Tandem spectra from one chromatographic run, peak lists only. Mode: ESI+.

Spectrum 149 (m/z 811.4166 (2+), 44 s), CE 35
• 666.199=12%
• 680.231=42%
• 680.977=13%
• 722.799=11%
• 723.623=6%
• 736.292=20%
• 736.974=100%
• 788.168=16%
• 788.947=6%
• 793.641=7%
• 802.034=5%
• 1066.501=7%
• 1164.485=9%
• 1165.567=13%
• 1166.619=4%
• 1222.593=7%

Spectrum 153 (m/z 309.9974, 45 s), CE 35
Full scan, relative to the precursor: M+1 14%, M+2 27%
• 177.111=6%
• 201.950=8%
• 204.101=20%
• 208.154=4%
• 209.101=6%
• 244.029=26%
• 245.289=12%
• 246.047=50%
• 247.071=8%
• 267.928=55%
• 282.091=100%

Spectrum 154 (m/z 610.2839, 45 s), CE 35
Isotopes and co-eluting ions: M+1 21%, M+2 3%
• 195.106=14%
• 236.165=8%
• 365.240=11%
• 366.196=4%
• 368.184=11%
• 397.227=95%
• 398.268=22%
• 436.119=15%
• 448.244=100%
• 449.238=23%
• 577.255=20%
• 578.298=7%

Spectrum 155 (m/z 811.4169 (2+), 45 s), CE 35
• 666.212=16%
• 680.161=57%
• 681.016=15%
• 722.696=17%
• 736.373=52%
• 737.017=100%
• 737.952=5%
• 788.282=22%
• 789.038=8%
• 793.826=10%
• 801.698=6%
• 1065.417=5%
• 1066.554=10%
• 1164.600=19%
• 1165.563=22%
• 1166.521=6%
• 1221.599=7%
• 1222.754=6%

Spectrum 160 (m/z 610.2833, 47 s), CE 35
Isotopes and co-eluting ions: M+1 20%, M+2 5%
• 195.141=15%
• 236.234=7%
• 365.274=12%
• 368.296=10%
• 397.248=92%
• 398.265=20%
• 436.185=15%
• 448.192=100%
• 449.207=23%
• 577.322=20%
• 578.427=8%

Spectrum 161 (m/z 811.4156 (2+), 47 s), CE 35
• 666.190=14%
• 680.249=58%
• 680.927=16%
• 723.115=18%
• 728.289=7%
• 736.382=29%
• 737.071=100%
• 738.035=10%
• 788.540=15%
• 793.700=7%
• 1066.429=8%
• 1164.534=4%
• 1165.560=19%
• 1166.589=8%
• 1221.717=5%
• 1222.682=6%

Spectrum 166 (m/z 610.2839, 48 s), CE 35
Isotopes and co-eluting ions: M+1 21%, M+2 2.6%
• 195.091=14%
• 236.133=6%
• 365.240=9%
• 366.303=5%
• 368.174=9%
• 397.247=87%
• 398.219=26%
• 436.222=14%
• 448.223=100%
• 449.258=30%
• 577.255=21%
• 578.326=9%
• 592.238=4%

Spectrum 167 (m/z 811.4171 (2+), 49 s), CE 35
• 666.053=10%
• 680.114=53%
• 681.035=9%
• 722.726=12%
• 728.612=5%
• 736.692=100%
• 737.453=28%
• 788.284=22%
• 789.044=7%
• 793.374=5%
• 801.796=5%
• 1065.583=8%
• 1066.625=6%
• 1164.594=13%
• 1165.566=15%
• 1166.573=5%
• 1221.539=7%
• 1222.570=7%

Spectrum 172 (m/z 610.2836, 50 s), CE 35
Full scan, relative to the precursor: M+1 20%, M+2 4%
• 195.049=12%
• 236.219=7%
• 365.261=10%
• 366.319=6%
• 368.163=10%
• 397.245=86%
• 398.314=29%
• 436.163=14%
• 437.209=4%
• 448.207=100%
• 449.198=31%
• 577.278=21%
• 578.381=11%

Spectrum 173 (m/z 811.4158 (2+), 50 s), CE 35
• 666.091=11%
• 680.119=52%
• 681.018=7%
• 722.375=6%
• 723.104=8%
• 727.767=4%
• 736.591=100%
• 737.443=14%
• 788.122=19%
• 793.561=7%
• 801.755=6%
• 1065.500=7%
• 1066.536=4%
• 1164.538=15%
• 1165.567=10%
• 1221.567=7%
• 1222.559=4%

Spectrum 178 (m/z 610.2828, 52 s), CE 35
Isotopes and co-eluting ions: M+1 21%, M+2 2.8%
• 195.071=15%
• 236.135=7%
• 365.270=12%
• 366.238=4%
• 368.223=10%
• 397.296=94%
• 398.374=27%
• 436.097=15%
• 448.192=100%
• 449.194=28%
• 577.259=21%
• 578.396=9%

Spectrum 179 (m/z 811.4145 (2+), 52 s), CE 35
• 666.091=16%
• 679.799=24%
• 680.506=34%
• 722.681=12%
• 728.028=7%
• 736.624=100%
• 737.405=19%
• 787.892=10%
• 788.559=13%
• 793.188=7%
• 794.051=5%
• 1065.499=7%
• 1066.495=5%
• 1164.502=14%
• 1165.580=11%
• 1166.659=4%
• 1221.765=7%
• 1222.648=4%

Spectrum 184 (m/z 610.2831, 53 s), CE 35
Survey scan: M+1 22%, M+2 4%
• 195.164=14%
• 236.149=7%
• 365.199=10%
• 366.187=7%
• 368.129=10%
• 369.234=4%
• 397.237=84%
• 398.241=32%
• 436.225=11%
• 448.207=100%
• 449.236=32%
• 577.230=18%
• 578.238=12%

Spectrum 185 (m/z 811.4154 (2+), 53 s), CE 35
• 666.114=15%
• 680.128=47%
• 681.084=10%
• 722.788=12%
• 727.645=5%
• 736.680=100%
• 737.547=23%
• 787.755=4%
• 788.411=12%
• 789.049=4%
• 793.650=7%
• 802.172=5%
• 1065.513=6%
• 1066.544=6%
• 1164.538=12%
• 1165.561=14%
• 1221.568=5%
• 1222.609=5%

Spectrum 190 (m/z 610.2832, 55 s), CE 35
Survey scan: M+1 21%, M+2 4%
• 195.197=15%
• 236.228=6%
• 365.229=11%
• 368.233=10%
• 397.238=96%
• 398.235=23%
• 436.139=17%
• 448.236=100%
• 449.307=22%
• 577.254=20%
• 578.248=8%

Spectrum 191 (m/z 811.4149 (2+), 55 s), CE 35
• 665.815=7%
• 666.497=9%
• 680.094=48%
• 680.951=10%
• 722.706=13%
• 736.610=100%
• 737.450=17%
• 788.124=18%
• 788.927=4%
• 793.611=8%
• 802.049=4%
• 994.406=4%
• 1065.499=7%
• 1066.505=5%
• 1164.517=17%
• 1165.514=12%
• 1221.557=7%
• 1222.584=4%

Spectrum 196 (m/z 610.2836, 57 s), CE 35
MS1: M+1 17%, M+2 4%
• 195.086=15%
• 236.150=6%
• 365.270=9%
• 366.342=4%
• 368.281=9%
• 397.271=92%
• 398.349=23%
• 436.090=16%
• 448.202=100%
• 449.260=26%
• 577.304=19%
• 578.279=11%

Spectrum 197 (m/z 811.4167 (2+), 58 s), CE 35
• 665.842=8%
• 666.536=6%
• 679.898=30%
• 680.540=25%
• 722.406=8%
• 723.063=8%
• 727.727=6%
• 736.551=100%
• 737.436=16%
• 788.149=19%
• 793.194=7%
• 801.772=4%
• 1065.535=7%
• 1066.537=5%
• 1164.526=15%
• 1165.559=10%
• 1221.569=7%
• 1222.568=5%

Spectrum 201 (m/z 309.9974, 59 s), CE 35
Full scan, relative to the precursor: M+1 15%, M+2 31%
• 177.112=5%
• 202.073=10%
• 203.971=19%
• 209.120=7%
• 244.024=32%
• 245.104=5%
• 246.058=58%
• 247.138=10%
• 267.995=49%
• 281.970=100%

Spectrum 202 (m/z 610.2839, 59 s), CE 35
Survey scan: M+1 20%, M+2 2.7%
• 195.096=14%
• 236.129=7%
• 365.293=11%
• 366.283=5%
• 368.224=10%
• 397.283=94%
• 398.264=24%
• 436.163=14%
• 448.211=100%
• 449.231=24%
• 577.299=23%
• 578.365=7%

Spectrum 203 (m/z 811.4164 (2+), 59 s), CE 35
• 666.056=12%
• 680.075=49%
• 681.019=6%
• 722.642=15%
• 728.100=5%
• 736.595=100%
• 737.462=18%
• 788.104=18%
• 794.090=5%
• 801.673=6%
• 1065.589=7%
• 1066.546=4%
• 1164.560=16%
• 1165.568=10%
• 1221.560=6%
• 1222.639=5%

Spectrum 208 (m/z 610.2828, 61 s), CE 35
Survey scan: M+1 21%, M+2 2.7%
• 195.087=13%
• 236.132=6%
• 365.189=10%
• 366.260=5%
• 368.177=9%
• 397.215=87%
• 398.308=29%
• 436.185=13%
• 448.225=100%
• 449.197=33%
• 577.252=18%
• 578.321=10%
• 592.154=5%

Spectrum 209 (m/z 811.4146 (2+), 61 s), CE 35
• 666.373=14%
• 680.341=65%
• 722.756=13%
• 723.507=6%
• 727.934=8%
• 736.771=100%
• 737.397=31%
• 788.239=14%
• 788.869=9%
• 793.371=5%
• 794.071=8%
• 801.936=5%
• 995.475=7%
• 1066.644=9%
• 1164.418=10%
• 1165.549=21%
• 1166.596=8%
• 1222.542=9%

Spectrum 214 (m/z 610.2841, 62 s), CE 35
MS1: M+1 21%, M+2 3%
• 195.065=15%
• 236.140=7%
• 365.266=10%
• 366.210=6%
• 368.190=12%
• 397.285=94%
• 398.306=29%
• 436.083=13%
• 448.216=100%
• 449.324=30%
• 577.241=22%
• 578.255=10%

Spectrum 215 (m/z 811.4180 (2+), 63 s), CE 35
• 666.233=10%
• 680.196=33%
• 680.934=11%
• 722.777=12%
• 728.329=5%
• 736.961=100%
• 737.950=4%
• 788.415=20%
• 789.247=5%
• 793.696=8%
• 1065.490=4%
• 1164.519=6%
• 1165.548=14%
• 1166.481=5%
• 1222.665=7%

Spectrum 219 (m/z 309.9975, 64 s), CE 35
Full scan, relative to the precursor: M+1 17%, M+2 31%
• 177.113=6%
• 202.070=11%
• 204.103=17%
• 208.118=5%
• 209.101=5%
• 244.066=28%
• 245.155=8%
• 246.086=54%
• 247.133=9%
• 267.949=53%
• 281.978=100%

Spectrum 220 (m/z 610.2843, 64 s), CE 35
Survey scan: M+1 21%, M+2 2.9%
• 195.101=15%
• 236.179=9%
• 365.276=12%
• 366.262=5%
• 368.214=13%
• 397.275=92%
• 398.285=33%
• 436.073=15%
• 437.196=4%
• 448.171=100%
• 449.315=39%
• 577.310=22%
• 578.356=12%
• 592.159=4%

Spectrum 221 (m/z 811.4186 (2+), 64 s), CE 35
• 666.515=12%
• 680.209=73%
• 681.033=21%
• 722.503=13%
• 723.164=14%
• 727.800=9%
• 736.290=55%
• 736.895=100%
• 737.545=34%
• 787.848=9%
• 788.562=26%
• 793.288=9%
• 1065.420=10%
• 1164.480=20%
• 1165.532=22%
• 1166.546=10%
• 1221.529=9%
• 1222.539=10%

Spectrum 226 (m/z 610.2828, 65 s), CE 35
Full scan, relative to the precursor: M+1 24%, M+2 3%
• 195.029=12%
• 236.288=7%
• 365.251=10%
• 366.258=6%
• 368.091=10%
• 397.232=84%
• 398.303=41%
• 436.244=15%
• 437.258=8%
• 448.276=100%
• 449.283=42%
• 577.272=17%
• 578.324=12%

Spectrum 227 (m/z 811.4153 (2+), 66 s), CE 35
• 666.101=13%
• 680.109=48%
• 680.927=8%
• 722.624=14%
• 727.783=4%
• 736.612=100%
• 737.437=17%
• 788.116=22%
• 793.253=8%
• 801.775=5%
• 1065.549=7%
• 1066.535=4%
• 1164.542=19%
• 1165.574=11%
• 1221.555=7%
• 1222.597=4%

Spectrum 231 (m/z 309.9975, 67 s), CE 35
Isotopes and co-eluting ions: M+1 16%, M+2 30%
• 177.074=6%
• 202.051=10%
• 204.104=20%
• 209.220=7%
• 244.086=29%
• 245.937=66%
• 247.153=8%
• 267.878=51%
• 281.968=100%

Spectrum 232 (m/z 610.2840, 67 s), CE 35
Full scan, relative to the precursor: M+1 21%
• 195.103=14%
• 236.197=8%
• 365.247=11%
• 366.254=5%
• 368.201=11%
• 397.219=88%
• 398.276=26%
• 436.206=15%
• 448.209=100%
• 449.280=27%
• 577.300=19%
• 578.287=10%

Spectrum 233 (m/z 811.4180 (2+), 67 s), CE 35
• 666.096=13%
• 680.136=49%
• 680.852=9%
• 722.689=13%
• 736.627=100%
• 737.481=22%
• 787.829=7%
• 788.580=18%
• 793.195=6%
• 794.041=7%
• 801.743=6%
• 1065.451=7%
• 1066.489=5%
• 1164.539=13%
• 1165.597=11%
• 1166.562=4%
• 1221.505=5%
• 1222.629=6%

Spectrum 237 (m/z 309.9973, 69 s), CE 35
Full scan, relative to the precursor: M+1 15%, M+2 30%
• 177.092=4%
• 202.080=9%
• 204.017=16%
• 209.086=7%
• 244.044=28%
• 245.154=7%
• 246.046=56%
• 247.121=9%
• 267.982=51%
• 281.975=100%

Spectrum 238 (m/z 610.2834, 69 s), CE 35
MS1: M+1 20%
• 195.139=14%
• 236.224=7%
• 365.262=13%
• 366.267=5%
• 368.261=11%
• 397.268=94%
• 398.290=23%
• 436.115=16%
• 448.200=100%
• 449.233=27%
• 577.283=20%
• 578.271=10%

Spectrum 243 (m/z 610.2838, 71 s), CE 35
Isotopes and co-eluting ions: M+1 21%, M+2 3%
• 195.112=16%
• 236.202=6%
• 365.227=12%
• 366.217=6%
• 368.204=8%
• 397.234=84%
• 398.277=27%
• 436.109=16%
• 437.251=4%
• 448.196=100%
• 449.277=26%
• 577.261=19%
• 578.413=9%
• 592.275=4%

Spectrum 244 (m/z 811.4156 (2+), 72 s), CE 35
• 666.180=13%
• 666.801=7%
• 680.253=60%
• 681.065=11%
• 722.760=15%
• 736.403=27%
• 737.026=100%
• 788.468=18%
• 793.715=9%
• 802.051=5%
• 1065.543=5%
• 1066.475=9%
• 1164.504=5%
• 1165.502=22%
• 1166.506=7%
• 1222.571=8%

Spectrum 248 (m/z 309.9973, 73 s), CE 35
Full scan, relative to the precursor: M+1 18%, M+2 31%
• 177.130=6%
• 201.975=11%
• 203.967=16%
• 208.116=6%
• 209.074=6%
• 244.015=27%
• 245.109=6%
• 246.013=57%
• 247.108=8%
• 267.947=47%
• 281.978=100%

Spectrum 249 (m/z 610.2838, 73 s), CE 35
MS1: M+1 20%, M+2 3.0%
• 195.136=14%
• 236.216=6%
• 365.229=10%
• 368.181=11%
• 397.259=99%
• 398.251=24%
• 436.114=14%
• 448.239=100%
• 449.251=25%
• 577.306=21%
• 578.331=8%

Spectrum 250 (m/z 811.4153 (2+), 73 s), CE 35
• 666.395=14%
• 679.758=14%
• 680.414=43%
• 722.714=13%
• 723.711=5%
• 728.125=8%
• 736.879=100%
• 738.000=5%
• 788.465=20%
• 793.712=8%
• 1066.521=7%
• 1164.594=12%
• 1165.584=12%
• 1221.749=4%
• 1222.562=4%

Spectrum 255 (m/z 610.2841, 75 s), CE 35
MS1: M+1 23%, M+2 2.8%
• 195.153=14%
• 236.172=6%
• 365.289=13%
• 368.236=9%
• 397.266=92%
• 398.378=23%
• 436.121=16%
• 448.205=100%
• 449.266=25%
• 577.260=22%
• 578.313=7%

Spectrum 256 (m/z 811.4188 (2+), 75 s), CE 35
• 666.103=14%
• 679.815=25%
• 680.511=30%
• 722.558=12%
• 736.607=100%
• 737.416=16%
• 788.102=19%
• 793.552=7%
• 801.719=5%
• 1065.458=8%
• 1066.487=4%
• 1164.555=19%
• 1165.562=11%
• 1221.550=7%
• 1222.519=5%

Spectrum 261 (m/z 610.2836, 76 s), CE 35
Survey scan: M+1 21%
• 195.155=14%
• 236.188=6%
• 365.282=11%
• 366.273=4%
• 368.183=10%
• 397.319=95%
• 398.298=20%
• 436.174=14%
• 448.239=100%
• 449.236=22%
• 577.270=21%
• 578.344=7%

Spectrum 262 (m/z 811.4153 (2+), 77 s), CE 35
• 665.774=5%
• 666.422=6%
• 680.073=48%
• 680.947=8%
• 722.417=7%
• 723.105=7%
• 736.623=100%
• 737.501=13%
• 787.894=9%
• 788.590=10%
• 793.184=6%
• 801.762=6%
• 994.499=4%
• 1065.473=6%
• 1164.537=14%
• 1165.574=10%
• 1221.581=6%
• 1222.607=5%

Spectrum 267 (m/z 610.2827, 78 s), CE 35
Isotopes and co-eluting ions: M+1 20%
• 195.147=12%
• 236.169=8%
• 365.222=9%
• 366.242=5%
• 368.150=13%
• 397.220=94%
• 398.245=34%
• 436.166=13%
• 448.239=100%
• 449.304=37%
• 577.302=20%
• 578.290=9%
• 592.381=5%

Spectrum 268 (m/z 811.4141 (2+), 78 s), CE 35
• 666.094=21%
• 679.819=38%
• 680.508=50%
• 722.690=17%
• 727.736=7%
• 736.396=96%
• 737.037=100%
• 788.179=29%
• 793.165=11%
• 793.955=10%
• 801.667=7%
• 994.483=6%
• 1065.515=11%
• 1066.579=10%
• 1164.515=25%
• 1165.544=19%
• 1221.573=9%
• 1222.552=8%

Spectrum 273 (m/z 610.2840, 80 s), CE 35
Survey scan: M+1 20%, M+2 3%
• 195.098=14%
• 236.275=6%
• 365.218=9%
• 368.176=10%
• 397.225=80%
• 398.299=23%
• 436.131=13%
• 448.239=100%
• 449.333=24%
• 577.271=17%
• 578.344=8%

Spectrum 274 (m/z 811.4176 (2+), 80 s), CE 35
• 666.185=12%
• 667.083=4%
• 680.263=47%
• 680.905=10%
• 723.279=8%
• 736.771=100%
• 737.527=23%
• 788.686=22%
• 802.454=6%
• 1066.477=5%
• 1165.078=15%
• 1165.834=12%
• 1222.599=6%

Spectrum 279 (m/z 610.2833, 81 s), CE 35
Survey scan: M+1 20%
• 195.074=14%
• 236.167=7%
• 365.239=11%
• 366.217=4%
• 368.221=10%
• 397.243=90%
• 398.312=24%
• 436.153=15%
• 448.219=100%
• 449.247=24%
• 577.264=21%
• 578.259=8%
• 592.311=4%

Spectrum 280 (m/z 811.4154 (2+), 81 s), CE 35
• 666.021=5%
• 666.646=7%
• 679.918=14%
• 680.527=55%
• 722.971=15%
• 727.730=4%
• 736.782=100%
• 737.557=23%
• 788.342=16%
• 789.107=7%
• 793.675=10%
• 1065.629=5%
• 1066.461=6%
• 1164.446=8%
• 1165.496=17%
• 1166.613=5%
• 1221.715=5%
• 1222.652=8%

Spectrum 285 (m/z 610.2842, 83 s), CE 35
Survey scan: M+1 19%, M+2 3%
• 195.100=14%
• 236.176=7%
• 365.313=11%
• 366.278=5%
• 368.193=11%
• 397.281=92%
• 398.279=22%
• 436.159=15%
• 448.180=100%
• 449.300=23%
• 577.302=21%
• 578.287=8%

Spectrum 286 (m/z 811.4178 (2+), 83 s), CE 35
• 666.092=21%
• 680.068=76%
• 680.960=13%
• 722.684=18%
• 727.954=8%
• 736.384=100%
• 737.088=92%
• 787.802=17%
• 788.523=20%
• 793.292=9%
• 794.008=7%
• 801.751=9%
• 1065.468=13%
• 1066.495=6%
• 1164.525=23%
• 1165.559=18%
• 1221.651=10%
• 1222.633=6%

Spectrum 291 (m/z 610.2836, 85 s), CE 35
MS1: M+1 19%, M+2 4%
• 195.093=15%
• 236.170=7%
• 365.239=12%
• 366.282=6%
• 368.309=11%
• 369.249=5%
• 397.247=86%
• 398.325=39%
• 436.151=11%
• 437.083=5%
• 448.193=100%
• 449.231=41%
• 577.310=16%
• 578.371=13%
• 592.218=5%

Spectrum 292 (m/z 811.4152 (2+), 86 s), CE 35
• 666.602=12%
• 680.138=61%
• 681.037=9%
• 722.370=6%
• 723.110=11%
• 736.277=33%
• 736.981=100%
• 788.198=18%
• 789.119=6%
• 793.101=5%
• 793.976=7%
• 801.977=5%
• 1065.513=6%
• 1066.553=7%
• 1164.520=14%
• 1165.592=17%
• 1221.567=5%
• 1222.542=7%

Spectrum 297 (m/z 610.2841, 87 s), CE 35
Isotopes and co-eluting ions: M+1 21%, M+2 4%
• 195.066=12%
• 224.196=4%
• 236.209=8%
• 365.223=12%
• 366.321=7%
• 368.271=11%
• 369.303=4%
• 397.219=94%
• 398.207=39%
• 435.688=4%
• 436.348=10%
• 437.325=6%
• 448.214=100%
• 449.220=41%
• 577.239=18%
• 578.344=14%
• 592.310=4%

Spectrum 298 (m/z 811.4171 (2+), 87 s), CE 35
• 666.111=13%
• 679.799=24%
• 680.499=30%
• 722.677=9%
• 727.635=4%
• 736.618=100%
• 737.445=19%
• 788.128=19%
• 788.984=5%
• 793.192=9%
• 994.431=4%
• 1065.525=7%
• 1066.526=5%
• 1164.540=16%
• 1165.568=12%
• 1221.541=7%
• 1222.586=6%

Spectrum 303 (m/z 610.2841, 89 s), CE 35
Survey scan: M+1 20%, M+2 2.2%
• 195.124=13%
• 236.194=7%
• 365.244=11%
• 366.243=4%
• 368.238=10%
• 397.231=85%
• 398.218=24%
• 436.216=13%
• 448.220=100%
• 449.223=25%
• 577.321=20%
• 578.294=8%

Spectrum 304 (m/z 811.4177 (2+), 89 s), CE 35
• 666.145=12%
• 679.815=28%
• 680.510=27%
• 722.673=15%
• 727.657=5%
• 736.585=100%
• 737.424=17%
• 787.883=11%
• 788.577=11%
• 793.448=4%
• 801.766=4%
• 994.455=4%
• 1065.497=8%
• 1164.593=17%
• 1165.611=9%
• 1221.573=6%
• 1222.548=5%

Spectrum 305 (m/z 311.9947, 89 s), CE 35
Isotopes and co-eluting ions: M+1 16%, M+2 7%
• 177.050=5%
• 203.980=15%
• 206.022=8%
• 210.111=5%
• 211.109=5%
• 245.976=57%
• 247.089=14%
• 248.070=27%
• 269.932=46%
• 283.925=100%

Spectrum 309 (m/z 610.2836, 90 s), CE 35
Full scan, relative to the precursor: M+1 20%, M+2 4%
• 195.141=13%
• 236.165=6%
• 365.256=11%
• 366.287=4%
• 368.232=10%
• 397.236=86%
• 398.244=23%
• 436.136=13%
• 448.226=100%
• 449.241=24%
• 577.277=21%
• 578.314=8%

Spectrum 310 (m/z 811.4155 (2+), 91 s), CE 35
• 666.222=11%
• 680.221=43%
• 681.015=9%
• 722.734=13%
• 728.061=7%
• 736.684=100%
• 737.466=24%
• 788.212=17%
• 788.951=4%
• 793.646=9%
• 801.851=5%
• 1065.521=7%
• 1066.589=7%
• 1164.548=12%
• 1165.587=15%
• 1166.584=5%
• 1221.563=4%
• 1222.619=7%

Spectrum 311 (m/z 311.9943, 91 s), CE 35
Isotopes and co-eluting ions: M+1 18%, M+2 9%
• 177.078=4%
• 203.974=23%
• 205.982=12%
• 210.183=6%
• 211.208=7%
• 245.230=4%
• 246.108=58%
• 247.103=15%
• 248.060=35%
• 249.097=5%
• 270.002=62%
• 283.032=11%
• 283.968=100%

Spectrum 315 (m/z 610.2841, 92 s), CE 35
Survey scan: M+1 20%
• 195.136=14%
• 236.205=7%
• 365.264=12%
• 366.310=5%
• 368.259=9%
• 397.274=91%
• 398.266=21%
• 436.194=14%
• 448.198=100%
• 449.165=27%
• 577.285=20%
• 578.304=8%
• 592.241=4%

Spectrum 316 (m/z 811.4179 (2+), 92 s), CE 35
• 666.437=15%
• 680.237=46%
• 680.992=15%
• 722.946=13%
• 728.084=6%
• 736.750=100%
• 737.460=28%
• 788.467=25%
• 793.389=5%
• 1066.567=7%
• 1164.588=10%
• 1165.613=12%
• 1166.801=5%
• 1222.550=9%

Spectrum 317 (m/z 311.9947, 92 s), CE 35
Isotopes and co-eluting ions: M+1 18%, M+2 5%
• 176.982=7%
• 203.964=22%
• 206.141=9%
• 209.173=5%
• 210.158=6%
• 211.201=6%
• 245.986=65%
• 247.065=16%
• 248.060=30%
• 249.127=5%
• 269.237=5%
• 269.960=53%
• 283.117=14%
• 284.053=100%

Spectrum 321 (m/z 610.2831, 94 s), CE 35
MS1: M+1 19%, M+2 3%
• 195.121=14%
• 236.206=7%
• 365.246=11%
• 366.181=5%
• 368.199=10%
• 397.263=86%
• 398.252=22%
• 436.165=14%
• 448.213=100%
• 449.218=23%
• 577.277=23%
• 578.298=9%

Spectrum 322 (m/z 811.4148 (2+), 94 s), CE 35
• 665.778=5%
• 666.424=11%
• 679.807=17%
• 680.480=42%
• 722.781=13%
• 723.476=5%
• 728.043=7%
• 736.283=34%
• 737.000=100%
• 788.289=17%
• 788.966=8%
• 793.934=6%
• 1066.555=7%
• 1164.695=15%
• 1165.629=14%
• 1166.632=5%
• 1221.531=6%
• 1222.585=7%

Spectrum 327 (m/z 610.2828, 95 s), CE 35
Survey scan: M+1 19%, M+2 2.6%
• 195.133=14%
• 236.290=6%
• 365.197=10%
• 366.231=4%
• 368.205=10%
• 397.218=89%
• 398.227=24%
• 436.171=15%
• 448.231=100%
• 449.249=23%
• 577.283=20%
• 578.326=8%
• 592.308=4%

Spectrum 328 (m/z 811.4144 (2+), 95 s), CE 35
• 665.751=5%
• 666.456=8%
• 680.133=45%
• 680.982=11%
• 722.679=9%
• 736.636=100%
• 737.424=19%
• 788.168=15%
• 788.857=7%
• 793.119=6%
• 793.939=8%
• 801.788=6%
• 1065.490=6%
• 1066.562=5%
• 1164.507=13%
• 1165.539=12%
• 1221.545=5%
• 1222.578=5%

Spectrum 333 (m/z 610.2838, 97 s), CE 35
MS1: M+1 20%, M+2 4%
• 195.071=13%
• 236.139=6%
• 365.242=10%
• 366.233=5%
• 368.212=10%
• 397.245=83%
• 398.240=27%
• 436.159=12%
• 448.217=100%
• 449.217=29%
• 577.263=19%
• 578.352=11%

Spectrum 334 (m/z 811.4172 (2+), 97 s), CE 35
• 666.435=15%
• 680.238=46%
• 680.991=15%
• 723.077=14%
• 728.288=4%
• 736.797=100%
• 737.544=40%
• 788.401=22%
• 793.667=8%
• 995.512=5%
• 1065.563=5%
• 1066.547=7%
• 1164.560=10%
• 1165.576=18%
• 1166.658=7%
• 1222.657=7%

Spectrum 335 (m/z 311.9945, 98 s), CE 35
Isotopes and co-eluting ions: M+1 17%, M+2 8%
• 177.055=6%
• 204.018=18%
• 206.024=11%
• 210.062=6%
• 211.014=5%
• 246.042=54%
• 247.085=14%
• 248.148=35%
• 249.102=4%
• 269.993=54%
• 283.276=13%
• 284.028=100%

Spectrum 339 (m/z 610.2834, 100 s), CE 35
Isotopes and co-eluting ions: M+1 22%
• 195.122=13%
• 236.207=7%
• 365.248=13%
• 366.325=5%
• 368.142=10%
• 397.237=91%
• 398.266=27%
• 436.178=12%
• 448.234=100%
• 449.294=29%
• 577.269=20%
• 578.295=9%
• 592.318=4%

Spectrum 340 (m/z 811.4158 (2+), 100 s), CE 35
• 665.890=10%
• 666.530=9%
• 680.110=71%
• 680.976=12%
• 722.315=10%
• 723.108=11%
• 727.701=6%
• 736.319=70%
• 737.050=100%
• 788.298=30%
• 793.606=13%
• 801.758=8%
• 1065.479=10%
• 1164.570=23%
• 1165.571=16%
• 1166.577=6%
• 1221.636=9%
• 1222.581=7%

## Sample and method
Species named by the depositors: Brassica oleracea var. capitata
Instrument: LTQ-FT (Thermo Fisher Scientific)
Sample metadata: cultivar: Teruyoshi; tissue: leaf; organism: Brassica oleracea var. capitata
Study: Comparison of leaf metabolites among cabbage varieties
